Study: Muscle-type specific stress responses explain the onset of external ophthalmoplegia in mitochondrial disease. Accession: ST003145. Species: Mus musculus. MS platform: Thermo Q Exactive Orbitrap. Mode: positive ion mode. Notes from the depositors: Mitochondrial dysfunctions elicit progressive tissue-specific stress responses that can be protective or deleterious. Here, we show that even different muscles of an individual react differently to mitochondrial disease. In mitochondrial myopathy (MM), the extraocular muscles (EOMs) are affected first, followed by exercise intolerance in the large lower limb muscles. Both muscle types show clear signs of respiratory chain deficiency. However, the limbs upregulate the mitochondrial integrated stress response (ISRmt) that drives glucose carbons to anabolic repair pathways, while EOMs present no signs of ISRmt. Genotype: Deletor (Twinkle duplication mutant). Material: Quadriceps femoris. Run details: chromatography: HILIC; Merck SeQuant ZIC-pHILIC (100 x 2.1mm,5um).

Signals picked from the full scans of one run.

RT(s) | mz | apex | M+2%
461 | 262.069 | 1.9e5 | -
461 | 326.642 | 1.9e5 | -
461 | 258.109 | 1.4e5 | -
461 | 212.128 | 8.4e4 | -
461 | 372.188 | 7.9e4 | -
462 | 246.095 | 2.2e6 | -
462 | 385.256 | 1.3e5 | -
462 | 178.091 | 1.1e5 | -
462 | 233.150 | 9.5e4 | -
463 | 116.104 | 5.4e5 | -
463 | 188.092 | 3.9e5 | -
463 | 194.048 | 2.4e5 | -
463 | 130.061 | 1.6e5 | -
463 | 116.074 | 1.5e5 | -
463 | 300.156 | 1.3e5 | -
463 | 122.097 | 1.0e5 | -
463 | 116.100 | 9.8e4 | -
463 | 348.170 | 8.7e4 | -
465 | 116.103 | 4.3e5 | -
465 | 220.118 | 3.0e5 | -
465 | 116.113 | 2.0e5 | -
465 | 199.069 | 1.8e5 | -
465 | 100.084 | 1.3e5 | -
466 | 234.077 | 1.4e6 | -
466 | 284.134 | 7.5e5 | -
466 | 116.102 | 2.0e5 | -
466 | 118.111 | 1.3e5 | -
466 | 457.183 | 1.0e5 | -
466 | 267.108 | 8.2e4 | -
467 | 295.129 | 4.3e5 | -
467 | 117.104 | 2.2e5 | -
467 | 477.163 | 2.0e5 | -
467 | 116.140 | 1.3e5 | -
467 | 512.174 | 1.1e5 | -
467 | 129.102 | 9.5e4 | -
467 | 230.139 | 9.5e4 | -
467 | 180.069 | 8.5e4 | -
467 | 358.270 | 8.4e4 | -
468 | 266.075 | 2.1e6 | -
468 | 82.053 | 1.6e6 | -
468 | 177.087 | 1.6e6 | -
468 | 188.128 | 3.9e5 | -
468 | 175.072 | 2.4e5 | -
468 | 174.096 | 2.2e5 | -
468 | 70.065 | 2.2e5 | -
468 | 204.134 | 1.8e5 | -
468 | 175.023 | 9.6e4 | -
468 | 72.045 | 9.0e4 | -
468 | 332.134 | 9.0e4 | -
468 | 127.073 | 8.8e4 | -
468 | 294.182 | 8.5e4 | -
469 | 391.182 | 8.8e4 | -
471 | 367.144 | 1.3e6 | 6
471 | 631.123 | 3.1e5 | -
471 | 304.176 | 3.1e5 | -
471 | 509.161 | 2.8e5 | -
471 | 337.187 | 1.1e5 | -
472 | 153.041 | 7.0e5 | -
472 | 357.152 | 1.8e5 | -
472 | 416.178 | 1.2e5 | -
472 | 229.136 | 1.2e5 | -
472 | 322.187 | 1.1e5 | -
472 | 229.246 | 9.9e4 | -
472 | 159.077 | 9.6e4 | -
473 | 134.118 | 1.3e6 | -
473 | 455.181 | 8.4e5 | -
473 | 74.024 | 6.1e5 | -
473 | 162.113 | 5.6e5 | -
473 | 178.108 | 5.5e5 | -
473 | 228.069 | 3.3e5 | -
473 | 113.054 | 2.7e5 | -
473 | 246.080 | 2.2e5 | -
473 | 267.078 | 2.2e5 | -
473 | 245.090 | 1.8e5 | -
473 | 115.070 | 1.6e5 | -
473 | 172.037 | 1.6e5 | -
473 | 139.073 | 1.1e5 | -
473 | 230.114 | 1.0e5 | -
473 | 359.185 | 1.0e5 | -
473 | 271.140 | 1.0e5 | -
473 | 341.182 | 9.8e4 | -
473 | 384.180 | 9.2e4 | -
473 | 196.037 | 9.2e4 | -
474 | 155.011 | 6.9e5 | -
474 | 127.050 | 4.9e5 | -
474 | 300.192 | 3.2e5 | -
474 | 189.124 | 2.2e5 | -
474 | 105.068 | 1.3e5 | -
474 | 98.984 | 9.3e4 | -
474 | 394.164 | 9.3e4 | -
474 | 59.073 | 8.6e4 | -
474 | 229.119 | 8.5e4 | -
474 | 247.093 | 8.4e4 | -
475 | 218.114 | 1.4e6 | -
475 | 204.087 | 4.2e5 | -
475 | 201.087 | 1.6e5 | -
476 | 265.138 | 2.8e5 | -
476 | 104.075 | 2.3e5 | -
476 | 100.039 | 8.3e4 | -
478 | 212.087 | 3.1e5 | -
478 | 253.130 | 9.0e4 | -
479 | 200.103 | 3.1e5 | -
479 | 281.153 | 2.8e5 | -
479 | 282.049 | 2.7e5 | -
479 | 244.080 | 2.3e5 | -
479 | 70.065 | 2.3e5 | -
479 | 143.082 | 2.0e5 | -
479 | 293.161 | 1.9e5 | -
479 | 218.175 | 1.8e5 | -
479 | 281.113 | 1.4e5 | -
479 | 139.073 | 1.4e5 | -
479 | 219.117 | 1.2e5 | -
479 | 212.081 | 1.1e5 | -
479 | 244.118 | 9.1e4 | -
479 | 84.044 | 8.0e4 | -
480 | 123.055 | 1.9e6 | -
480 | 212.104 | 2.3e5 | -
480 | 240.096 | 2.2e5 | -
480 | 272.089 | 1.1e5 | -
480 | 176.993 | 8.6e4 | -
481 | 285.156 | 5.9e5 | -
481 | 55.055 | 3.4e5 | -
481 | 60.081 | 8.4e4 | -
482 | 118.052 | 3.7e5 | -
482 | 118.079 | 2.6e5 | -
482 | 206.139 | 1.1e5 | -
482 | 212.013 | 9.0e4 | -
483 | 73.084 | 1.6e6 | -
483 | 82.053 | 1.5e6 | -
483 | 267.059 | 4.5e5 | -
483 | 329.174 | 4.4e5 | -
483 | 297.156 | 3.5e5 | -
483 | 96.081 | 3.5e5 | -
483 | 147.048 | 3.2e5 | -
483 | 134.081 | 2.5e5 | -
483 | 186.185 | 2.4e5 | -
483 | 168.069 | 2.2e5 | -
483 | 211.119 | 1.7e5 | -
483 | 357.250 | 1.5e5 | -
483 | 350.217 | 1.2e5 | -
483 | 339.176 | 1.2e5 | -
483 | 212.177 | 8.4e4 | -
483 | 222.108 | 8.0e4 | -
485 | 176.128 | 9.7e5 | -
485 | 160.097 | 8.2e5 | -
485 | 159.113 | 5.9e5 | -
485 | 164.074 | 4.8e5 | -
485 | 250.051 | 4.1e5 | -
485 | 188.092 | 3.9e5 | -
485 | 222.098 | 2.5e5 | -
485 | 196.097 | 1.6e5 | -
485 | 206.046 | 1.5e5 | -
485 | 228.123 | 1.5e5 | -
485 | 80.050 | 1.5e5 | -
485 | 298.161 | 1.3e5 | -
485 | 261.127 | 1.1e5 | -
485 | 341.192 | 9.9e4 | -
485 | 306.181 | 9.9e4 | -
485 | 198.113 | 9.5e4 | -
485 | 307.044 | 8.1e4 | -
486 | 244.129 | 1.3e6 | -
486 | 246.095 | 1.0e6 | -
486 | 119.084 | 5.9e5 | -
486 | 235.165 | 1.5e5 | -
486 | 374.214 | 1.5e5 | -
486 | 262.069 | 1.4e5 | -
486 | 166.053 | 1.4e5 | -
486 | 215.128 | 1.3e5 | -
486 | 343.163 | 1.1e5 | -
486 | 457.182 | 1.0e5 | -
486 | 236.128 | 9.1e4 | -
486 | 171.102 | 8.2e4 | -
487 | 184.064 | 1.2e6 | -
487 | 206.103 | 1.2e6 | -
487 | 356.218 | 6.5e5 | -
487 | 198.124 | 4.6e5 | -
487 | 118.053 | 3.7e5 | -
487 | 261.145 | 3.6e5 | -
487 | 247.129 | 2.0e5 | -
487 | 118.096 | 1.4e5 | -
487 | 186.076 | 1.4e5 | -
487 | 270.106 | 1.3e5 | -
487 | 260.124 | 1.1e5 | -
487 | 136.076 | 9.1e4 | -
487 | 301.151 | 8.3e4 | -
488 | 118.090 | 1.0e6 | -
488 | 102.091 | 7.9e5 | -
488 | 204.098 | 3.8e5 | -
488 | 72.079 | 2.6e5 | -
488 | 118.093 | 2.5e5 | -
488 | 130.081 | 2.2e5 | -
488 | 226.080 | 1.9e5 | -
488 | 301.143 | 1.8e5 | -
488 | 353.192 | 1.2e5 | -
488 | 59.049 | 8.6e4 | -
489 | 146.118 | 1.8e5 | -
490 | 352.172 | 1.2e6 | -
490 | 84.081 | 1.0e6 | -
490 | 288.203 | 3.8e5 | -
490 | 138.066 | 2.6e5 | -
